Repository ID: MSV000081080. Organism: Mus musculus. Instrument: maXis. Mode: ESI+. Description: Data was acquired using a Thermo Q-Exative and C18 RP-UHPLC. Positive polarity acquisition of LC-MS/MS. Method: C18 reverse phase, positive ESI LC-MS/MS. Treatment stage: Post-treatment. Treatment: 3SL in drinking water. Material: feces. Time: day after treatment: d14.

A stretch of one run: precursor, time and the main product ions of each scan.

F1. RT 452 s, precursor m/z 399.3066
97.9902 | 40; 107.0621 | 59; 131.9734 | 41; 133.1033 | 46; 135.1173 | 133; 137.0991 | 42; 145.0197 | 42; 151.0713 | 44; 151.9840 | 41; 153.0864 | 40; 173.1318 | 49; 203.1777 | 40; 213.1115 | 48; 227.0655 | 60; 230.0710 | 49; 232.9324 | 46; 235.2074 | 45; 241.1593 | 41; 245.0742 | 45; 271.9101 | 48; 286.0339 | 41; 297.9877 | 41; 302.2133 | 52; 303.8745 | 40; 308.9411 | 46; 318.8733 | 40; 328.1591 | 54; 333.1875 | 41; 333.2456 | 50; 336.9636 | 52; 341.2810 | 41; 343.2192 | 92; 355.1400 | 45; 359.2913 | 51; 378.0894 | 41; 399.3071 | 999

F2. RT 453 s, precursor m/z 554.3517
52.9782 | 61; 89.0607 | 74; 117.0911 | 62; 119.0838 | 64; 123.0427 | 62; 124.0370 | 66; 126.0622 | 76; 131.0683 | 59; 144.0015 | 58; 147.8993 | 66; 149.1301 | 70; 194.1080 | 60; 199.1311 | 59; 212.1635 | 64; 221.0043 | 65; 225.1165 | 74; 249.0424 | 60; 288.0546 | 61; 292.9235 | 76; 299.1946 | 116; 307.1544 | 67; 313.2115 | 112; 332.2047 | 59; 351.0229 | 78; 389.2175 | 123; 398.8420 | 62; 413.2749 | 79; 447.2452 | 70; 451.2496 | 63; 484.2080 | 64; 518.3431 | 100; 525.3450 | 90; 525.4033 | 62; 525.8450 | 64; 529.6588 | 58; 554.3511 | 999

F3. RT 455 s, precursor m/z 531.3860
87.0430 | 25; 102.0959 | 21; 129.0077 | 23; 163.1111 | 18; 172.0949 | 20; 173.0559 | 21; 173.0821 | 25; 175.1281 | 21; 184.1088 | 19; 186.0994 | 18; 221.0987 | 19; 247.0918 | 19; 262.9278 | 19; 277.9818 | 18; 292.0940 | 23; 299.1574 | 20; 311.2164 | 18; 313.2045 | 19; 328.2383 | 19; 330.2005 | 24; 337.2458 | 18; 344.1799 | 18; 393.3781 | 18; 401.1920 | 19; 406.2088 | 18; 413.7237 | 22; 449.2460 | 19; 466.4560 | 24; 492.2289 | 20; 496.3268 | 45; 496.8288 | 53; 497.3345 | 19; 525.8957 | 20; 528.9958 | 19; 529.3433 | 21; 531.3860 | 999

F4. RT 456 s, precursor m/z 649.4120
79.8884 | 118; 96.0595 | 113; 119.0557 | 90; 129.0687 | 92; 145.1107 | 87; 174.0696 | 89; 189.1110 | 96; 194.0860 | 93; 201.0970 | 86; 235.1160 | 93; 259.1317 | 92; 284.1643 | 99; 306.2773 | 93; 332.1289 | 89; 337.2058 | 86; 343.2217 | 99; 359.1859 | 121; 363.2400 | 99; 370.8661 | 90; 372.8698 | 101; 389.2073 | 107; 400.8379 | 98; 454.1939 | 87; 468.3430 | 89; 472.7945 | 89; 558.2548 | 99; 560.7941 | 95; 583.8542 | 102; 584.8682 | 98; 610.5874 | 93; 613.4003 | 381; 613.9050 | 256; 614.4105 | 250; 634.4691 | 99; 647.4311 | 164; 649.4116 | 999

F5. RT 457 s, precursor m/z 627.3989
96.0965 | 86; 131.0047 | 101; 131.0706 | 84; 158.9614 | 100; 167.0959 | 97; 171.1054 | 86; 175.1466 | 90; 202.0651 | 87; 255.1692 | 101; 270.2376 | 107; 271.1501 | 94; 279.9077 | 84; 303.2164 | 86; 315.2345 | 89; 317.2036 | 84; 327.1983 | 90; 337.1620 | 86; 415.9711 | 98; 445.2523 | 87; 447.1966 | 90; 477.9884 | 90; 538.2678 | 101; 542.0043 | 114; 562.7590 | 90; 584.7817 | 136; 591.3925 | 373; 591.8973 | 301; 592.8942 | 98; 592.9131 | 93; 623.4113 | 86; 624.0249 | 340; 624.3741 | 495; 625.0380 | 146; 625.3864 | 181; 625.4654 | 94; 627.3997 | 999

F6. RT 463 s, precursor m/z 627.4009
99.0815 | 20; 139.0426 | 21; 174.0565 | 19; 215.1275 | 19; 238.1128 | 19; 245.0935 | 19; 268.2478 | 21; 292.9170 | 22; 301.1377 | 26; 308.9062 | 26; 310.9396 | 20; 321.2395 | 21; 323.1977 | 26; 327.2249 | 20; 331.2217 | 20; 335.1868 | 33; 348.2922 | 25; 349.2955 | 18; 361.1787 | 25; 368.2585 | 22; 376.9037 | 20; 419.2272 | 43; 477.2605 | 27; 535.3037 | 18; 545.3823 | 20; 547.9366 | 18; 587.9156 | 22; 591.3857 | 23; 597.3477 | 19; 598.3994 | 35; 598.8994 | 39; 599.4012 | 30; 624.0310 | 85; 625.0433 | 28; 625.3881 | 46; 627.3984 | 999

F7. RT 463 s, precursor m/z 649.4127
87.0462 | 40; 95.0839 | 33; 97.0655 | 35; 99.0815 | 34; 114.0893 | 46; 117.0943 | 39; 155.8190 | 39; 217.1148 | 36; 250.0162 | 40; 257.2248 | 35; 271.1109 | 35; 330.2513 | 35; 332.0999 | 35; 335.2532 | 59; 336.2654 | 45; 337.0993 | 86; 363.3727 | 34; 371.2167 | 34; 387.1772 | 34; 408.8738 | 36; 424.9431 | 39; 431.2583 | 39; 450.8109 | 40; 456.5017 | 34; 471.3824 | 43; 472.4002 | 38; 518.3325 | 36; 616.3188 | 39; 620.4199 | 59; 642.9247 | 34; 644.3773 | 48; 646.4563 | 44; 647.2606 | 39; 647.4276 | 76; 647.4720 | 35; 649.4116 | 999

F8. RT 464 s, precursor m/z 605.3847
87.0447 | 16; 115.0745 | 14; 117.0893 | 15; 132.9917 | 12; 133.0880 | 16; 151.0737 | 21; 157.1170 | 19; 165.0917 | 35; 183.0288 | 13; 213.1260 | 13; 213.1667 | 15; 216.0995 | 13; 217.1880 | 15; 219.1141 | 16; 295.2214 | 13; 301.1383 | 20; 313.1974 | 13; 321.1859 | 22; 325.1697 | 17; 331.2243 | 46; 335.1318 | 12; 336.2598 | 18; 345.2257 | 13; 375.1940 | 21; 389.2441 | 22; 433.2402 | 14; 435.7145 | 13; 547.6895 | 15; 549.3325 | 15; 569.3586 | 19; 573.3342 | 12; 575.8898 | 15; 576.3808 | 39; 576.8798 | 34; 603.4022 | 17; 605.3861 | 999

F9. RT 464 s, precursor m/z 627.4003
103.0483 | 23; 117.0904 | 26; 139.0730 | 24; 174.0774 | 30; 217.9416 | 23; 248.9767 | 26; 263.3022 | 30; 301.1360 | 31; 312.2590 | 24; 323.9377 | 26; 326.1994 | 24; 331.2242 | 60; 333.1912 | 28; 334.2153 | 27; 335.1880 | 50; 361.1860 | 31; 395.9770 | 27; 428.3059 | 24; 463.5111 | 24; 477.2952 | 23; 517.0707 | 23; 526.8400 | 24; 528.6622 | 24; 554.8124 | 27; 562.7731 | 26; 581.6274 | 27; 591.9037 | 24; 595.0807 | 24; 598.3922 | 40; 598.9005 | 40; 599.4002 | 24; 623.3904 | 27; 624.0385 | 95; 624.3655 | 28; 625.3876 | 34; 627.3975 | 999

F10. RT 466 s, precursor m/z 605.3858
103.0367 | 24; 107.0497 | 23; 142.9515 | 25; 161.0887 | 27; 164.9315 | 26; 165.0902 | 55; 173.0455 | 28; 182.0349 | 30; 209.0132 | 27; 214.0411 | 24; 222.9127 | 24; 259.1074 | 27; 274.1514 | 24; 279.2361 | 28; 296.2229 | 27; 304.2695 | 29; 317.1821 | 24; 318.1600 | 28; 329.2402 | 24; 331.2188 | 47; 335.2480 | 31; 381.1802 | 24; 384.3461 | 23; 415.2292 | 50; 431.2483 | 24; 471.3403 | 51; 473.2514 | 24; 485.1797 | 24; 532.9903 | 24; 547.3470 | 67; 547.6849 | 41; 558.3625 | 27; 576.3846 | 65; 576.8835 | 62; 603.0748 | 26; 605.3855 | 999

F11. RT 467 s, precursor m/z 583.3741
93.0708 | 29; 108.0868 | 40; 117.0964 | 27; 141.0492 | 27; 147.1137 | 32; 164.0009 | 30; 164.9212 | 29; 168.9563 | 31; 192.1053 | 27; 194.0887 | 37; 238.0268 | 26; 245.1582 | 26; 280.9395 | 26; 292.9066 | 27; 301.1428 | 80; 304.1586 | 28; 307.2310 | 29; 308.9095 | 31; 329.0743 | 27; 339.2237 | 28; 369.3463 | 31; 405.2677 | 27; 447.1291 | 26; 447.2551 | 38; 487.3365 | 33; 491.2898 | 31; 528.0140 | 37; 528.6757 | 28; 546.3640 | 34; 547.3597 | 26; 554.3731 | 136; 554.8735 | 97; 575.5209 | 27; 580.3564 | 34; 581.3676 | 45; 583.3729 | 999

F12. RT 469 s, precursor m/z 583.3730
252.1263 | 28; 314.0495 | 29; 329.2042 | 26; 346.1570 | 32; 347.1675 | 28; 371.2388 | 30; 385.4031 | 26; 389.2174 | 33; 389.2530 | 44; 391.2755 | 34; 395.1703 | 31; 447.2547 | 46; 447.2986 | 45; 449.2655 | 34; 454.9016 | 32; 456.8158 | 29; 472.2574 | 33; 505.3260 | 27; 517.3373 | 29; 528.6713 | 39; 531.3028 | 31; 545.3753 | 29; 547.8693 | 33; 554.3705 | 121; 554.8680 | 63; 555.3679 | 49; 555.9180 | 29; 563.8251 | 27; 568.0104 | 29; 578.7686 | 29; 580.3638 | 30; 583.3730 | 999

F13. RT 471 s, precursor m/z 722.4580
106.0647 | 63; 115.0753 | 65; 117.0961 | 49; 118.0945 | 50; 133.0604 | 48; 150.9491 | 47; 152.0551 | 50; 169.0959 | 50; 175.1265 | 52; 246.1147 | 59; 261.1292 | 51; 277.1406 | 53; 294.8901 | 61; 301.1566 | 48; 340.7009 | 60; 347.1915 | 54; 349.1891 | 50; 349.2411 | 50; 415.3374 | 49; 435.2407 | 50; 465.2555 | 54; 487.4726 | 57; 516.3611 | 51; 548.7463 | 50; 586.7638 | 51; 589.3477 | 65; 629.2518 | 50; 655.3842 | 49; 670.9474 | 48; 686.4470 | 110; 686.7809 | 56; 687.3854 | 51; 693.4605 | 78; 705.0781 | 49; 707.4396 | 50; 722.4604 | 999

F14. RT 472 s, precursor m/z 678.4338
81.0707 | 21; 115.0745 | 37; 117.0906 | 24; 133.0948 | 20; 173.0717 | 27; 218.1252 | 21; 233.1691 | 35; 245.2018 | 21; 318.2063 | 21; 325.2450 | 21; 350.9597 | 21; 351.2490 | 85; 357.2782 | 23; 371.2324 | 24; 393.1654 | 22; 433.7456 | 25; 454.9738 | 21; 497.8419 | 22; 521.2985 | 25; 551.3527 | 26; 552.6885 | 22; 613.7204 | 21; 618.9073 | 26; 627.4879 | 25; 632.0327 | 23; 636.4535 | 23; 641.4283 | 23; 642.4184 | 30; 649.4297 | 44; 649.9238 | 38; 650.4469 | 29; 659.4264 | 21; 671.2922 | 26; 675.4677 | 26; 676.4405 | 44; 678.4332 | 999

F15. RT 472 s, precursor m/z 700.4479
99.0814 | 37; 103.0382 | 25; 117.0932 | 27; 120.0795 | 33; 158.0753 | 36; 158.9656 | 36; 175.1317 | 49; 186.1266 | 47; 232.1200 | 25; 275.1090 | 29; 279.2428 | 24; 291.2215 | 39; 293.2130 | 25; 327.2267 | 85; 332.2102 | 26; 333.1585 | 25; 342.2365 | 25; 351.9921 | 33; 369.2069 | 25; 373.2327 | 64; 374.2299 | 39; 375.2382 | 28; 380.0827 | 31; 392.2081 | 36; 397.0128 | 25; 399.7202 | 26; 437.1930 | 27; 549.0938 | 27; 563.3674 | 30; 601.1044 | 27; 616.9949 | 29; 644.0032 | 32; 650.9084 | 28; 671.4501 | 27; 671.9408 | 56; 700.4473 | 999

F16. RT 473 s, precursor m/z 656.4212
62.0953 | 19; 87.0443 | 19; 113.0956 | 25; 115.0769 | 21; 117.0919 | 34; 127.0373 | 23; 128.0679 | 19; 135.0075 | 19; 135.1092 | 20; 137.1060 | 20; 164.9202 | 19; 169.0986 | 25; 170.0953 | 20; 178.1242 | 20; 205.1001 | 17; 209.0967 | 19; 255.1819 | 33; 285.1403 | 17; 303.1440 | 17; 327.1911 | 18; 327.2331 | 26; 343.2144 | 20; 378.3340 | 23; 389.2582 | 23; 402.8463 | 18; 412.8549 | 21; 419.2341 | 23; 481.2687 | 18; 505.3277 | 19; 583.8973 | 19; 596.0510 | 20; 604.4770 | 18; 620.4073 | 43; 621.4053 | 42; 627.9171 | 44; 656.4188 | 999

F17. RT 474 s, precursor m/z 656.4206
97.0635 | 13; 99.0788 | 15; 115.0804 | 24; 117.0890 | 16; 121.1012 | 15; 127.0754 | 13; 175.1323 | 13; 180.0716 | 15; 183.8257 | 13; 186.1212 | 13; 195.0648 | 15; 229.0800 | 14; 266.8170 | 13; 277.2162 | 21; 303.1423 | 22; 325.6717 | 15; 331.2236 | 14; 353.2501 | 18; 378.3252 | 17; 380.2067 | 16; 387.6583 | 17; 419.2277 | 17; 477.2640 | 14; 535.3078 | 13; 587.9201 | 15; 588.8652 | 15; 596.7208 | 26; 605.4157 | 14; 611.5700 | 16; 620.9299 | 15; 627.4173 | 42; 627.9199 | 37; 628.4151 | 21; 635.9069 | 14; 640.0846 | 17; 656.4204 | 999

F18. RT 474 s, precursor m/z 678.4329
89.0588 | 14; 108.0827 | 16; 136.0721 | 14; 155.0654 | 14; 208.8064 | 13; 216.1900 | 16; 233.1712 | 17; 245.1489 | 13; 289.1327 | 15; 293.2231 | 19; 305.2328 | 24; 347.1666 | 22; 351.2474 | 46; 352.2515 | 16; 378.9596 | 16; 405.2081 | 22; 420.8281 | 14; 493.8666 | 14; 522.2732 | 14; 524.1102 | 13; 542.0239 | 16; 579.3292 | 18; 600.2026 | 14; 609.3745 | 23; 619.3772 | 14; 624.7569 | 14; 635.7064 | 14; 642.9318 | 25; 645.9136 | 15; 649.4340 | 53; 649.4919 | 16; 654.5143 | 15; 672.9671 | 14; 676.4061 | 21; 676.4782 | 20; 678.4346 | 999

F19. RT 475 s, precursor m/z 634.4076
86.1009 | 22; 87.0461 | 26; 99.0775 | 21; 103.0402 | 34; 117.0899 | 42; 141.0186 | 25; 145.0987 | 24; 157.1045 | 22; 209.0995 | 19; 215.1682 | 38; 226.9531 | 19; 263.1699 | 22; 276.1949 | 19; 318.1686 | 22; 330.0597 | 22; 337.2433 | 26; 352.2513 | 21; 357.1968 | 22; 373.2373 | 30; 384.1942 | 19; 411.1520 | 23; 433.2426 | 22; 436.2914 | 20; 461.2668 | 22; 507.2361 | 20; 532.8390 | 20; 549.3119 | 24; 572.4659 | 20; 576.6946 | 20; 577.7169 | 23; 599.9045 | 22; 605.4015 | 65; 605.8992 | 47; 630.8587 | 22; 632.3990 | 20; 634.4059 | 999

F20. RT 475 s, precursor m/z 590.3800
76.9137 | 52; 84.0838 | 67; 115.0766 | 52; 128.0768 | 66; 148.9869 | 60; 167.1472 | 53; 199.1592 | 52; 222.2355 | 65; 266.2846 | 61; 268.0002 | 55; 277.2067 | 51; 301.1049 | 88; 370.2715 | 55; 380.2376 | 51; 405.1597 | 65; 411.3595 | 55; 415.1806 | 57; 418.2489 | 55; 461.2539 | 52; 497.8062 | 56; 511.9210 | 52; 532.9903 | 50; 553.4691 | 56; 554.3651 | 921; 554.8702 | 535; 554.9855 | 83; 555.3693 | 172; 557.1653 | 73; 559.5375 | 50; 559.7539 | 55; 588.1899 | 57; 590.3803 | 999

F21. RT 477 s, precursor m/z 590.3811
81.0707 | 89; 95.0897 | 69; 105.0721 | 72; 132.0739 | 106; 175.1323 | 69; 176.1319 | 68; 216.1345 | 67; 255.1501 | 73; 275.2409 | 62; 283.8259 | 63; 291.2079 | 66; 301.1394 | 64; 305.2517 | 64; 310.2002 | 59; 313.2032 | 117; 334.1534 | 63; 337.3885 | 72; 339.2238 | 62; 372.2864 | 63; 396.0877 | 60; 411.3607 | 210; 412.3789 | 68; 412.4187 | 60; 477.2690 | 69; 521.0881 | 69; 533.0119 | 107; 534.3452 | 66; 554.3699 | 757; 554.4753 | 72; 554.8133 | 74; 554.8731 | 692; 555.3666 | 226; 555.8736 | 80; 557.3156 | 62; 587.3964 | 90; 590.3799 | 999

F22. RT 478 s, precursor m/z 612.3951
93.0689 | 63; 95.0858 | 62; 99.0771 | 53; 103.0422 | 84; 115.0737 | 54; 117.0910 | 69; 119.0838 | 61; 125.0976 | 54; 139.0730 | 49; 140.0711 | 50; 152.0600 | 54; 155.0803 | 49; 162.9385 | 49; 175.1307 | 49; 176.1319 | 54; 189.0453 | 54; 261.2384 | 79; 273.1768 | 65; 281.1528 | 49; 333.2365 | 77; 335.2554 | 51; 359.0539 | 58; 392.1607 | 49; 408.1102 | 61; 428.8367 | 50; 500.2198 | 67; 511.3140 | 53; 525.2486 | 71; 525.3351 | 54; 545.3706 | 56; 552.0341 | 89; 552.6791 | 53; 553.3569 | 48; 583.3894 | 68; 583.8936 | 143; 612.3936 | 999

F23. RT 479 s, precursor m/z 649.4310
99.0825 | 106; 109.0998 | 133; 131.0751 | 148; 133.0811 | 103; 147.1075 | 113; 173.1304 | 110; 202.1159 | 103; 217.0737 | 108; 238.1341 | 101; 240.9194 | 164; 289.1557 | 115; 310.9044 | 128; 316.8777 | 112; 317.1680 | 104; 319.2177 | 185; 325.2879 | 135; 327.2270 | 121; 329.2475 | 106; 343.1638 | 157; 359.2385 | 113; 362.1230 | 106; 373.2498 | 140; 374.2260 | 128; 405.2678 | 126; 447.2896 | 106; 450.3634 | 108; 472.8156 | 142; 489.2079 | 104; 510.3121 | 103; 537.2764 | 106; 564.8215 | 108; 565.3413 | 128; 605.7679 | 144; 647.4450 | 200; 647.5549 | 103; 649.4285 | 999

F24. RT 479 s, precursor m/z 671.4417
103.0402 | 134; 147.0665 | 109; 154.1261 | 143; 162.1503 | 106; 165.1205 | 101; 202.1074 | 111; 206.0064 | 104; 209.1196 | 121; 211.0935 | 101; 217.0092 | 101; 221.1640 | 97; 262.9248 | 102; 281.1428 | 102; 285.1839 | 104; 341.2038 | 191; 343.2265 | 131; 344.2327 | 144; 346.2340 | 111; 349.2114 | 107; 353.2276 | 97; 364.6582 | 104; 369.1992 | 104; 415.1726 | 101; 449.3135 | 118; 463.2457 | 99; 492.2641 | 106; 568.3468 | 101; 574.3960 | 114; 598.9275 | 124; 605.3813 | 99; 634.4048 | 183; 634.9150 | 196; 635.4158 | 144; 659.9266 | 128; 669.4182 | 116; 671.4335 | 999

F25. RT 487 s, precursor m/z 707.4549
103.0381 | 16; 108.0881 | 24; 117.0911 | 24; 133.0846 | 31; 147.0627 | 15; 255.1544 | 16; 274.2753 | 16; 291.2282 | 16; 313.1925 | 23; 314.1974 | 17; 322.1760 | 16; 325.2054 | 19; 337.1982 | 17; 347.1579 | 19; 363.8538 | 17; 377.2108 | 18; 404.2278 | 15; 405.2073 | 18; 521.2970 | 15; 529.3112 | 15; 598.3680 | 15; 603.3873 | 16; 638.3801 | 26; 640.5220 | 20; 678.4507 | 69; 678.9496 | 23; 679.4528 | 19; 697.5538 | 15; 705.1254 | 20; 705.3794 | 24; 705.8524 | 16; 707.4532 | 999

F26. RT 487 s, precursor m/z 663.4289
79.0625 | 34; 101.0960 | 16; 103.0367 | 24; 108.0857 | 16; 117.0886 | 21; 126.0243 | 15; 135.0421 | 16; 137.1060 | 17; 157.1259 | 22; 175.1302 | 15; 186.0912 | 16; 233.1737 | 22; 250.0663 | 15; 291.0925 | 15; 313.2643 | 15; 317.1537 | 15; 325.2141 | 17; 335.1712 | 26; 347.2859 | 15; 349.0108 | 16; 375.1880 | 16; 376.1998 | 18; 434.2506 | 17; 437.1844 | 15; 463.3055 | 15; 491.2882 | 30; 505.3304 | 15; 549.3610 | 15; 573.3719 | 15; 579.6918 | 16; 627.4328 | 19; 634.4172 | 77; 634.9286 | 32; 660.4694 | 26; 661.4555 | 23; 663.4280 | 999

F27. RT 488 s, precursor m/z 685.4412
101.0960 | 12; 103.0397 | 19; 117.0915 | 14; 135.1229 | 13; 137.1059 | 12; 175.1324 | 20; 197.1136 | 16; 303.1371 | 29; 361.1904 | 13; 379.2303 | 12; 389.2477 | 21; 403.1852 | 12; 404.3396 | 12; 407.3553 | 12; 419.2303 | 33; 459.2475 | 16; 470.3107 | 15; 477.2675 | 18; 490.3119 | 12; 507.3272 | 15; 545.3564 | 16; 566.4335 | 13; 591.3423 | 13; 593.3445 | 14; 651.3828 | 13; 656.4376 | 43; 656.9563 | 19; 657.4353 | 16; 668.3796 | 16; 682.3958 | 16; 685.4418 | 999

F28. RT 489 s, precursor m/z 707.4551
99.0814 | 36; 117.0930 | 33; 119.0794 | 34; 132.9893 | 33; 151.0809 | 39; 151.1110 | 39; 152.0771 | 35; 161.1302 | 33; 175.1280 | 58; 175.1513 | 32; 186.1173 | 38; 189.0378 | 33; 201.0883 | 33; 207.1378 | 32; 209.1310 | 32; 234.1596 | 33; 331.2198 | 39; 380.4585 | 33; 386.1682 | 32; 397.2555 | 38; 399.1398 | 32; 495.9408 | 36; 510.9902 | 36; 521.2983 | 33; 562.3102 | 33; 661.0605 | 38; 674.9249 | 38; 678.9479 | 33; 704.1174 | 50; 704.2861 | 34; 704.5658 | 35; 704.7689 | 48; 704.8914 | 39; 705.1036 | 34; 705.4427 | 40; 707.4547 | 999

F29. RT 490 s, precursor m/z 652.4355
89.0607 | 280; 103.0398 | 375; 105.0414 | 328; 117.0867 | 659; 161.0785 | 663; 175.1346 | 371; 179.0969 | 280; 194.0692 | 261; 299.1459 | 395; 317.1580 | 328; 332.8643 | 387; 353.1751 | 269; 368.2733 | 261; 371.2404 | 328; 375.1932 | 742; 375.2720 | 269; 376.1993 | 320; 431.2181 | 359; 433.2445 | 999; 491.2818 | 786; 492.2860 | 261; 549.3209 | 513; 592.1159 | 284; 596.3879 | 269; 605.3626 | 265; 607.3632 | 624; 608.3564 | 328; 619.3912 | 355; 649.4576 | 296; 650.3500 | 276; 650.3982 | 284; 650.4633 | 300

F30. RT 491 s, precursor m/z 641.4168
77.0445 | 43; 108.0888 | 44; 111.1217 | 27; 116.1174 | 26; 117.0928 | 28; 118.0944 | 39; 125.0976 | 30; 132.9870 | 35; 145.0706 | 28; 157.1218 | 43; 232.9990 | 27; 233.0839 | 31; 325.1659 | 26; 325.2054 | 28; 331.1775 | 26; 337.2054 | 29; 339.6594 | 27; 361.2192 | 36; 385.1297 | 33; 389.2049 | 27; 419.2525 | 34; 420.8177 | 28; 448.2562 | 48; 531.3391 | 27; 545.3796 | 28; 561.7025 | 28; 581.3686 | 56; 581.7276 | 26; 605.4265 | 30; 612.4244 | 45; 612.9113 | 67; 612.9185 | 77; 613.4118 | 43; 633.9879 | 44; 639.3470 | 48; 641.4136 | 999

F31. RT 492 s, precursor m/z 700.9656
136.0790 | 92; 158.9587 | 89; 166.1002 | 92; 179.1390 | 81; 189.0644 | 103; 189.1546 | 100; 192.1052 | 82; 269.1339 | 83; 270.2275 | 82; 289.9200 | 106; 294.9001 | 89; 303.2161 | 98; 305.1265 | 89; 310.1860 | 88; 313.2079 | 83; 337.1799 | 92; 348.8844 | 82; 407.0664 | 85; 440.7705 | 89; 449.3427 | 91; 454.0494 | 85; 485.3196 | 78; 558.0054 | 81; 587.2258 | 86; 604.3592 | 85; 635.4503 | 81; 640.4191 | 92; 641.3925 | 91; 663.4124 | 89; 663.4598 | 116; 663.9279 | 129; 664.9149 | 156; 668.3898 | 85; 699.2463 | 99; 699.4438 | 289; 700.9650 | 999

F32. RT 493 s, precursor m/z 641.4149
137.0129 | 18; 137.1060 | 15; 147.0954 | 16; 157.1028 | 18; 170.9493 | 15; 215.1827 | 15; 220.2750 | 15; 275.0825 | 15; 300.2913 | 14; 305.1822 | 15; 322.2260 | 17; 333.1656 | 28; 337.2005 | 16; 389.2112 | 33; 400.2766 | 15; 447.2451 | 17; 447.2860 | 18; 448.2521 | 17; 477.3155 | 14; 505.3074 | 21; 535.3703 | 21; 598.0228 | 14; 604.3741 | 15; 605.4204 | 21; 611.8943 | 15; 612.4097 | 72; 612.9092 | 36; 613.4128 | 31; 613.9149 | 26; 629.1271 | 14; 633.2125 | 15; 639.8028 | 18; 641.4136 | 999

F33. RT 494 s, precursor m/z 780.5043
56.8984 | 42; 99.0992 | 40; 109.1019 | 42; 117.0945 | 38; 133.0627 | 37; 157.1026 | 42; 159.0239 | 38; 161.1190 | 32; 175.1313 | 34; 231.1426 | 35; 233.1699 | 44; 252.1549 | 31; 255.0547 | 39; 255.1564 | 32; 282.1069 | 32; 319.1310 | 42; 328.1590 | 31; 339.1834 | 31; 371.1748 | 33; 371.2399 | 36; 375.2149 | 33; 491.3250 | 34; 493.2592 | 32; 581.3491 | 69; 671.9050 | 41; 714.3885 | 35; 720.3253 | 32; 722.4664 | 38; 725.4263 | 37; 726.3937 | 35; 739.9963 | 32; 751.4968 | 67; 751.9719 | 34; 752.0048 | 55; 778.9732 | 36; 780.4998 | 999

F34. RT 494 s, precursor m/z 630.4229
115.0744 | 223; 117.0565 | 314; 158.9629 | 423; 159.1844 | 234; 166.1335 | 195; 175.0953 | 384; 175.1349 | 373; 214.2069 | 198; 231.1330 | 211; 245.1083 | 203; 264.8106 | 214; 271.1399 | 211; 313.1902 | 312; 315.1682 | 198; 325.2132 | 220; 327.2212 | 295; 331.1724 | 337; 356.3880 | 206; 367.7472 | 231; 371.2034 | 340; 371.2420 | 206; 389.2128 | 403; 389.2387 | 440; 390.2090 | 228; 447.2665 | 999; 488.2936 | 220; 505.2960 | 390; 506.3032 | 231; 536.6912 | 198; 563.3386 | 671; 564.3477 | 211; 571.7144 | 253; 572.0422 | 209; 585.6998 | 239; 620.3817 | 326; 621.3813 | 412

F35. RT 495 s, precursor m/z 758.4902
89.0569 | 22; 90.9808 | 22; 99.0828 | 53; 104.0476 | 28; 108.0838 | 24; 115.0768 | 25; 117.0944 | 23; 144.0731 | 23; 157.1185 | 32; 172.1105 | 25; 175.1321 | 34; 187.1232 | 26; 233.1773 | 26; 279.2460 | 23; 309.2251 | 22; 313.1937 | 33; 331.8859 | 24; 374.2220 | 22; 391.1975 | 44; 411.2365 | 23; 474.1470 | 21; 573.3196 | 32; 623.3514 | 35; 625.3083 | 22; 661.4492 | 36; 681.3940 | 30; 682.7699 | 29; 723.4872 | 23; 725.9705 | 32; 729.9839 | 28; 730.0631 | 27; 755.4450 | 29; 755.4561 | 32; 755.4780 | 25; 756.4399 | 34; 758.4893 | 999

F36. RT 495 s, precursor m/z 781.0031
96.0458 | 30; 103.0381 | 36; 116.0746 | 37; 133.0856 | 32; 162.0844 | 33; 175.1315 | 82; 215.1405 | 30; 221.1373 | 34; 233.0810 | 47; 260.0893 | 32; 313.1974 | 68; 319.1333 | 43; 352.7159 | 30; 360.8491 | 30; 389.2535 | 34; 435.2230 | 43; 437.2032 | 39; 565.8281 | 35; 615.9827 | 36; 631.1931 | 35; 688.1568 | 36; 697.4340 | 38; 698.9889 | 36; 728.4955 | 34; 740.4235 | 32; 745.4845 | 30; 747.9997 | 30; 751.0203 | 34; 751.4849 | 53; 751.9866 | 59; 752.0254 | 48; 752.5192 | 44; 777.7474 | 31; 778.0370 | 33; 779.0067 | 51; 781.0040 | 999

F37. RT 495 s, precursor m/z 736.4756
87.0424 | 42; 101.0581 | 23; 103.0373 | 44; 107.0950 | 22; 108.0847 | 34; 109.0873 | 25; 116.9243 | 30; 117.0928 | 39; 118.0966 | 23; 123.1221 | 27; 137.1083 | 22; 157.1244 | 25; 177.1147 | 44; 187.1232 | 28; 199.1283 | 29; 228.1409 | 29; 233.1715 | 46; 235.1143 | 26; 246.0710 | 22; 262.2064 | 22; 269.0491 | 22; 313.1992 | 24; 337.1873 | 22; 377.1813 | 23; 389.2551 | 23; 420.2798 | 24; 447.2889 | 39; 500.8802 | 22; 594.3095 | 22; 598.6987 | 24; 699.4673 | 25; 700.4855 | 25; 700.9528 | 23; 728.5921 | 24; 732.9666 | 24; 736.4741 | 999

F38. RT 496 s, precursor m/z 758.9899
99.0754 | 25; 117.0909 | 31; 157.1044 | 22; 158.9662 | 26; 175.1332 | 58; 186.1267 | 22; 275.0296 | 23; 278.9038 | 25; 325.2042 | 21; 327.2271 | 23; 391.1839 | 34; 436.2620 | 25; 447.2923 | 23; 485.3692 | 29; 537.3221 | 27; 542.8152 | 23; 623.3569 | 25; 643.0673 | 31; 708.0685 | 22; 711.4493 | 22; 718.8637 | 23; 724.4765 | 24; 725.9502 | 22; 726.4708 | 27; 728.3718 | 26; 729.4952 | 50; 729.9709 | 42; 730.4783 | 22; 730.9949 | 25; 731.3585 | 24; 738.1530 | 24; 755.4540 | 22; 757.4487 | 41; 758.9893 | 999

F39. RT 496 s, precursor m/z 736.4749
87.0108 | 15; 99.0806 | 15; 108.0857 | 18; 117.0898 | 22; 121.0839 | 14; 147.0808 | 16; 157.1212 | 23; 175.1311 | 31; 193.0818 | 12; 248.0927 | 12; 273.1043 | 14; 273.1766 | 12; 289.1220 | 24; 309.2274 | 15; 332.2118 | 18; 354.4165 | 14; 372.2363 | 12; 389.2541 | 14; 399.0007 | 16; 405.2125 | 16; 411.1678 | 12; 463.2545 | 13; 504.4457 | 13; 643.4280 | 12; 667.4238 | 12; 695.4122 | 21; 700.4548 | 14; 700.9241 | 15; 701.4558 | 13; 707.4724 | 14; 707.9824 | 26; 708.9615 | 12; 722.7867 | 15; 727.1506 | 13; 734.7214 | 13; 736.4747 | 999

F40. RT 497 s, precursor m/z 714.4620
87.0465 | 15; 99.0794 | 25; 101.0980 | 12; 103.0381 | 12; 108.0847 | 26; 117.0895 | 37; 118.9081 | 12; 133.0856 | 14; 157.1019 | 12; 157.1182 | 14; 163.0954 | 13; 175.1313 | 33; 204.1488 | 15; 333.2744 | 12; 361.1807 | 31; 389.2431 | 13; 477.2586 | 18; 494.3832 | 13; 533.3067 | 22; 535.3278 | 13; 545.3845 | 12; 593.7278 | 13; 599.7448 | 12; 621.7439 | 12; 628.8077 | 12; 635.9615 | 13; 669.7729 | 13; 685.4569 | 24; 685.5359 | 12; 685.9564 | 18; 711.4352 | 20; 712.4373 | 22; 712.9398 | 12; 714.4617 | 999
